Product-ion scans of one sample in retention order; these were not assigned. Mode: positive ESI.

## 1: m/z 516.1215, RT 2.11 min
135.0443 [65] 145.0299 [45] 160.1348 [67] 163.0393 [1000] 164.0422 [103] 273.0293 [105] 341.0522 [41] 393.0541 [87] 405.0736 [43] 411.0629 [134] 429.0700 [190] 430.0744 [40]

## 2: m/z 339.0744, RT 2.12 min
85.0251 [45] 97.0281 [47] 98.9744 [51] 117.0329 [62] 120.0793 [51] 126.0905 [191] 128.9865 [49] 131.0016 [109] 135.0435 [288] 136.0486 [60] 143.0017 [109] 145.0290 [201] 146.9930 [47] 149.0115 [60] 158.9962 [68] 161.0123 [89] 163.0384 [1000] 164.0410 [70] 164.0723 [57] 164.9842 [79] 185.0114 [58] 187.0266 [44] 189.0072 [74] 197.0075 [71] 201.0070 [136] 203.0210 [49] 215.0249 [104] 219.0191 [116] 231.0188 [67] 234.9923 [91] 237.0246 [159] 249.0260 [66] 250.0404 [54] 255.0173 [82] 273.0273 [306] 319.1658 [68]

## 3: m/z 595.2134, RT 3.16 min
107.0490 [117] 153.0553 [74] 195.0659 [211] 301.1084 [1000] 302.1116 [177]

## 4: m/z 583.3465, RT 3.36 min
100.0751 [46] 155.0817 [123] 197.0928 [41] 214.1196 [94] 242.1144 [1000] 243.1160 [125] 310.1789 [58] 355.1984 [418] 356.2016 [77] 468.2834 [47]

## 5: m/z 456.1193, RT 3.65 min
97.0279 [73] 107.0487 [225] 116.0699 [48] 120.0801 [51] 127.0381 [45] 145.0495 [47] 169.0486 [45] 175.0350 [43] 183.1535 [42] 199.1794 [94] 201.0109 [51] 219.0168 [53] 238.0523 [146] 247.0578 [136] 275.0925 [63] 291.1559 [63] 297.0738 [94] 313.0390 [180] 325.1344 [40] 331.0499 [1000] 332.0491 [133] 349.0603 [804] 350.0643 [122]

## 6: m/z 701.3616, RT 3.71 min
70.0646 [41] 125.0710 [144] 134.0809 [46] 159.0926 [158] 200.1402 [263] 228.1368 [153] 256.1455 [419] 257.1490 [91] 284.1401 [532] 285.1419 [79] 325.1880 [136] 341.1626 [210] 359.1703 [67] 360.1588 [95] 377.1837 [130] 456.2233 [70] 457.2264 [42] 474.2350 [1000] 475.2364 [333] 568.2873 [41] 701.3599 [88]

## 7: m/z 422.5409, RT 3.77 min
131.0027 [1000] 136.0759 [173] 149.0118 [932] 160.1361 [272] 167.0237 [373] 233.1244 [154] 257.1880 [190]

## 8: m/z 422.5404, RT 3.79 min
112.9926 [183] 116.9832 [188] 120.0818 [223] 123.1156 [246] 131.0013 [675] 144.0816 [165] 145.0500 [160] 149.0123 [1000] 167.0234 [990] 190.1204 [394] 202.1105 [273] 216.1205 [210] 221.0334 [160] 393.9716 [162] 420.1091 [242]

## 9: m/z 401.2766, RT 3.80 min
123.0445 [429] 137.0596 [57] 147.0460 [133] 161.0620 [73] 165.0551 [434] 179.0727 [173] 191.0715 [1000] 192.0729 [100] 200.1293 [104] 202.1090 [87] 207.0655 [162] 221.0790 [53] 260.1115 [55] 317.1042 [149] 325.1060 [70] 343.1182 [592] 344.1196 [104] 399.1903 [73]

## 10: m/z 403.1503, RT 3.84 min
84.0436 [73] 86.0955 [193] 119.0501 [45] 123.0438 [721] 124.0465 [65] 129.0648 [112] 130.9997 [83] 147.0436 [201] 149.0143 [94] 149.0665 [53] 160.1326 [190] 161.0602 [62] 165.0544 [277] 167.0257 [81] 177.0058 [86] 177.0534 [51] 179.0704 [184] 191.0709 [1000] 192.0720 [62] 193.0867 [48] 195.0187 [123] 196.1432 [261] 197.1302 [212] 200.1297 [45] 202.1079 [100] 203.0691 [48] 207.0655 [181] 214.1567 [80] 215.1392 [319] 221.0809 [93] 224.1443 [45] 233.0815 [69] 317.1017 [65] 343.1178 [520] 344.1150 [48] 401.1183 [48]

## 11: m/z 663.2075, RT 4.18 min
123.0458 [69] 135.0463 [63] 153.0558 [577] 163.0381 [241] 165.0562 [181] 193.0514 [77] 273.0817 [119] 297.0753 [117] 315.0950 [144] 317.1048 [172] 327.0926 [198] 328.0830 [55] 339.0903 [109] 341.1023 [55] 461.1203 [226] 479.1357 [110] 621.9798 [61] 622.0292 [1000] 623.0405 [96]

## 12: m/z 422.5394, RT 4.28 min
131.0018 [1000] 132.0012 [85] 133.0666 [148] 149.0116 [653] 167.0239 [359] 185.0340 [129] 202.1099 [114] 207.0121 [101] 332.1411 [250] 393.9691 [127]

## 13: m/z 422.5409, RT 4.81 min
98.9776 [191] 112.9906 [250] 131.0007 [1000] 149.0134 [978] 167.0234 [764] 393.9815 [151]

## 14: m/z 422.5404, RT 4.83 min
98.9758 [138] 131.0019 [714] 149.0125 [1000] 167.0220 [363] 223.0520 [86] 224.0071 [82] 393.9715 [100]

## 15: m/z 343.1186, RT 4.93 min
119.0492 [163] 123.0442 [794] 130.9999 [105] 147.0442 [240] 149.0126 [119] 156.9807 [70] 161.0626 [81] 163.0741 [65] 165.0544 [120] 167.0234 [64] 174.9919 [85] 179.0693 [54] 191.0712 [1000] 192.0722 [123] 193.0020 [104] 193.0811 [48] 203.0153 [55] 207.0669 [59] 221.0835 [50] 249.0314 [161] 343.1218 [69]

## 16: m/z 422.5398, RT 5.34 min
112.9903 [142] 116.9850 [88] 131.0015 [809] 137.0175 [86] 149.0127 [1000] 167.0233 [668] 170.9979 [92] 220.9890 [86] 223.0477 [154] 239.0431 [86] 307.9870 [155] 331.9557 [122] 393.9637 [163] 413.9846 [98]

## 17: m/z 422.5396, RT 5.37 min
98.9747 [91] 100.9915 [132] 112.9883 [90] 131.0026 [846] 132.0041 [91] 149.0119 [1000] 167.0230 [422] 202.1076 [94] 331.9554 [120] 377.0150 [79] 393.9696 [92] 395.9675 [79]

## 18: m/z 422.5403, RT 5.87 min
131.0003 [831] 149.0122 [1000] 167.0247 [358] 308.9957 [100] 393.9722 [118]

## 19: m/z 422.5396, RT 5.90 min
98.9728 [178] 112.9929 [161] 131.0006 [938] 149.0124 [1000] 167.0223 [576]

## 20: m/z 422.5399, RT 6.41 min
131.0019 [813] 149.0110 [1000] 167.0235 [430] 223.0526 [141]

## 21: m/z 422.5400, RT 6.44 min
131.0006 [875] 149.0128 [1000] 167.0226 [626] 223.0499 [168] 297.9874 [200] 415.9698 [164]

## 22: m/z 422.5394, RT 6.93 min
131.0018 [1000] 134.9989 [206] 149.0136 [990] 167.0233 [366] 210.9852 [204] 223.0448 [187]

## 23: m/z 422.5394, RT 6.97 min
98.9756 [176] 131.0009 [659] 149.0123 [1000] 167.0220 [715] 223.0542 [213] 246.9945 [193]

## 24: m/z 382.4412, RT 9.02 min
203.0551 [67] 382.4406 [1000]

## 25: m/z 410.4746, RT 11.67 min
135.0034 [129] 184.8878 [57] 184.9795 [186] 186.2204 [40] 207.0249 [64] 410.4745 [1000]

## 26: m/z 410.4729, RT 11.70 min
135.0034 [134] 184.9800 [211] 205.0716 [57] 207.0235 [64] 410.4717 [1000]

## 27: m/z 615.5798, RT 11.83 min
129.9866 [30] 132.9870 [27] 135.0034 [103] 179.0300 [65] 184.9812 [73] 296.9938 [59] 615.5801 [1000]

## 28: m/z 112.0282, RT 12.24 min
57.9354 [1000] 59.9295 [549] 61.9280 [290] 82.9790 [553] 84.0163 [290] 88.0030 [462] 90.9463 [872] 92.9491 [398] 97.0104 [801] 98.0089 [323] 98.9757 [605] 99.9462 [579] 100.9939 [357] 101.9472 [921] 102.9545 [331] 108.9583 [338]

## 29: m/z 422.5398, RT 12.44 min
98.9736 [113] 100.9873 [123] 112.9906 [83] 131.0007 [1000] 132.0063 [84] 149.0115 [976] 164.9851 [77] 167.0231 [539] 168.0014 [81] 169.0192 [75] 197.8910 [92] 203.9211 [79] 239.9293 [76] 247.9029 [138] 251.9026 [81] 252.9101 [78] 253.8761 [86] 258.9214 [94] 282.9125 [82] 290.9303 [82] 291.9370 [130] 307.9442 [102] 311.9418 [76] 329.9525 [94] 331.9530 [100] 352.9452 [78] 393.9675 [99] 415.9720 [80]

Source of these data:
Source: Malus domestica
Acquired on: maXis
Strain: Granny
Method: maXis Impact HD, C18, positive
Extract: ethanol-water (9:1)
Material: apple cider
